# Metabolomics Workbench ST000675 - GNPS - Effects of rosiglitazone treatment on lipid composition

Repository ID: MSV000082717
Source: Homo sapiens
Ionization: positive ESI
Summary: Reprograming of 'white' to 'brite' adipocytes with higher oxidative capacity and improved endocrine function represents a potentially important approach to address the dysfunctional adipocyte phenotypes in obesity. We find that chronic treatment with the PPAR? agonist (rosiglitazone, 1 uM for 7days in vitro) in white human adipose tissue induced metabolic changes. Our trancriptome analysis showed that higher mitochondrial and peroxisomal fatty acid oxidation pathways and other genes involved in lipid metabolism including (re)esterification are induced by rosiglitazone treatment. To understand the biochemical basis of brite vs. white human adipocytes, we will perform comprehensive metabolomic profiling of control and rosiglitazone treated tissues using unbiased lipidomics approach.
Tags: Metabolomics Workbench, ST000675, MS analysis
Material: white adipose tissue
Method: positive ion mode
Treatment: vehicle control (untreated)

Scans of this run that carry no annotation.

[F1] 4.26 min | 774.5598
{"Mz": [184.075, 756.545, 774.555], "I": [14, 43, 100]}

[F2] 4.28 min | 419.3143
{"Mz": [71.087, 85.103, 88.113, 127.150, 149.025, 150.896, 191.057, 192.078, 210.953, 237.041, 241.117, 251.047, 257.006, 275.162, 276.176, 292.958, 293.167, 307.100, 307.107, 317.024, 356.987, 359.046, 363.171, 402.347], "I": [17, 8, 6, 9, 71, 6, 9, 6, 10, 7, 11, 23, 7, 43, 15, 12, 22, 8, 15, 8, 13, 4, 100, 37]}

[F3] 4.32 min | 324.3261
{"Mz": [84.092, 87.048, 139.013, 149.028, 201.046, 203.990, 223.115, 223.143, 225.158, 240.132, 241.157, 265.147, 279.093, 282.180, 324.325], "I": [2, 1, 1, 1, 6, 1, 11, 3, 3, 2, 2, 3, 11, 6, 100]}

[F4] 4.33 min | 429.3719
{"Mz": [88.114], "I": [100]}

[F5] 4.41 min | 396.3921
{"Mz": [59.064, 309.184, 323.123, 338.332, 351.340, 396.392], "I": [64, 7, 3, 6, 4, 100]}

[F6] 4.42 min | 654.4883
{"Mz": [448.172, 581.244, 637.305, 654.484], "I": [6, 29, 100, 10]}

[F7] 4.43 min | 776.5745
{"Mz": [184.073, 265.166, 495.409, 591.505, 617.503, 617.532, 635.512, 716.473, 758.510, 758.550, 758.611, 774.082, 776.576], "I": [12, 1, 1, 1, 2, 1, 1, 1, 2, 13, 1, 1, 100]}

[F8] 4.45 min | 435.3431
{"Mz": [141.063, 153.055, 177.119, 217.161, 229.007, 259.172, 281.175, 291.274, 337.240, 349.226, 352.231, 416.933, 418.164, 435.341], "I": [4, 8, 6, 4, 4, 5, 7, 6, 6, 14, 8, 7, 85, 100]}

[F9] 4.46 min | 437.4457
{"Mz": [71.091, 84.083, 88.115, 113.136, 128.152, 149.023, 150.026, 167.031, 168.033, 210.182, 261.149, 271.023, 279.163, 280.162, 285.227, 365.238, 377.091, 381.278, 391.285, 392.287, 392.307, 419.337, 419.383, 420.307, 420.325, 437.446], "I": [6, 4, 21, 6, 4, 100, 40, 15, 11, 4, 9, 5, 17, 11, 5, 18, 7, 5, 23, 89, 13, 17, 15, 8, 11, 18]}

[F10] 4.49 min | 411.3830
{"Mz": [67.057, 109.103, 127.111, 127.119, 151.071, 310.173, 353.212, 394.288, 411.384], "I": [4, 74, 9, 9, 9, 34, 14, 38, 100]}

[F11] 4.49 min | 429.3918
{"Mz": [59.065, 109.097, 109.103, 165.096, 166.972, 181.005, 383.335, 384.179, 393.381, 411.383, 411.411], "I": [5, 10, 34, 4, 30, 34, 100, 20, 27, 68, 14]}

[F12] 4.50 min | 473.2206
{"Mz": [147.020, 165.032, 229.003, 361.094, 417.158, 473.220], "I": [12, 4, 4, 12, 100, 46]}

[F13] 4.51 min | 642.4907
{"Mz": [119.086, 239.236, 385.295, 487.343, 491.329, 505.347, 625.406, 642.494], "I": [20, 10, 25, 13, 9, 34, 100, 8]}

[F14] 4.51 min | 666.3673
{"Mz": [433.146, 509.188, 565.256, 621.298, 621.359, 666.359], "I": [6, 8, 4, 59, 3, 100]}

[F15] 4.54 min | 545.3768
{"Mz": [441.385, 445.365, 467.349, 485.354, 527.367, 545.381], "I": [6, 19, 7, 46, 100, 36]}

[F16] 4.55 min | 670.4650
{"Mz": [481.378, 569.254, 624.319, 625.320, 628.321, 629.314, 629.339, 670.458, 670.468], "I": [27, 17, 90, 100, 22, 35, 13, 9, 35]}

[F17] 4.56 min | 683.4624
{"Mz": [510.188, 511.190, 566.248, 567.252, 622.313, 623.313], "I": [11, 15, 4, 15, 15, 100]}

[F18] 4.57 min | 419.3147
{"Mz": [57.071, 71.089, 85.103, 127.146, 149.024, 268.122, 275.159, 419.315], "I": [8, 25, 15, 8, 59, 4, 27, 100]}

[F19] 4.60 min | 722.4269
{"Mz": [102.128, 509.182, 565.249, 621.307, 722.422], "I": [18, 7, 5, 95, 100]}

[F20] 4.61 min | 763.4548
{"Mz": [143.154, 703.300, 763.451], "I": [100, 10, 44]}

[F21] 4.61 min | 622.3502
{"Mz": [215.143, 223.051, 224.055, 271.205, 272.208, 279.114, 280.117, 335.176, 336.180, 397.059, 398.060, 433.154, 434.156, 453.120, 454.126, 509.183, 510.187, 565.248, 566.249], "I": [5, 21, 11, 8, 11, 14, 13, 9, 14, 4, 5, 4, 5, 12, 28, 28, 100, 11, 70]}

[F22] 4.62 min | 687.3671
{"Mz": [627.315, 645.334, 646.295, 687.366], "I": [100, 14, 18, 4]}

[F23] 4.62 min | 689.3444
{"Mz": [69.048, 621.326, 629.320, 689.340], "I": [17, 11, 13, 100]}

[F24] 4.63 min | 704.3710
{"Mz": [223.060, 267.002, 268.999, 281.045, 297.083, 299.082, 341.018, 343.013, 355.071, 357.069, 371.099, 372.101, 373.099, 429.085, 431.070, 431.093, 445.114, 446.121, 447.120, 643.292, 644.298, 669.170], "I": [6, 8, 5, 5, 5, 5, 8, 12, 18, 13, 14, 11, 17, 5, 4, 13, 5, 11, 18, 18, 100, 8]}

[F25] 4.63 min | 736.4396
{"Mz": [74.100, 116.074, 116.110, 116.143, 437.249, 621.293, 623.317, 701.493, 736.440], "I": [3, 3, 4, 57, 3, 11, 13, 4, 100]}

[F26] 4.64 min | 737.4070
{"Mz": [116.144, 117.100, 117.146, 621.304, 622.308, 624.306, 643.288, 681.196, 701.493, 719.261, 719.288], "I": [100, 19, 18, 12, 15, 6, 24, 24, 12, 6, 27]}

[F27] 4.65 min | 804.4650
{"Mz": [101.109, 183.168, 184.068, 184.077, 184.104, 184.141, 184.181, 619.515, 621.302, 643.278, 643.305, 644.305, 744.225, 744.262, 760.250, 760.278, 760.304, 769.580, 786.520, 786.596, 804.477], "I": [12, 9, 5, 14, 18, 27, 97, 100, 22, 95, 69, 33, 6, 30, 12, 91, 30, 6, 49, 37, 6]}

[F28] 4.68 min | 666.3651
{"Mz": [509.184, 565.246, 621.309, 666.367], "I": [11, 8, 95, 100]}

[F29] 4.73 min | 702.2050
{"Mz": [184.071, 223.049, 223.065, 267.002, 281.049, 297.084, 341.015, 355.069, 369.236, 371.100, 429.089, 445.120, 463.141, 467.371, 643.287, 644.298, 667.143, 667.167, 702.211], "I": [12, 2, 13, 10, 17, 11, 27, 34, 18, 50, 22, 30, 2, 3, 24, 32, 4, 7, 100]}

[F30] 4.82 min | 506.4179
{"Mz": [88.114, 137.063, 151.076, 177.093, 178.097, 194.128, 203.145, 207.139, 208.143, 221.157, 235.131, 249.181, 250.183, 263.197, 292.200, 306.229, 320.231, 334.248, 347.254, 348.262, 348.293, 376.293, 385.349, 386.345, 400.367, 404.355, 404.372, 417.374, 418.377, 419.323, 428.359, 446.326, 446.369, 464.367, 465.373, 488.390], "I": [54, 9, 10, 7, 6, 8, 9, 8, 9, 10, 7, 6, 7, 12, 10, 6, 15, 6, 7, 6, 9, 11, 6, 14, 16, 21, 6, 12, 100, 6, 24, 7, 100, 12, 7, 10]}
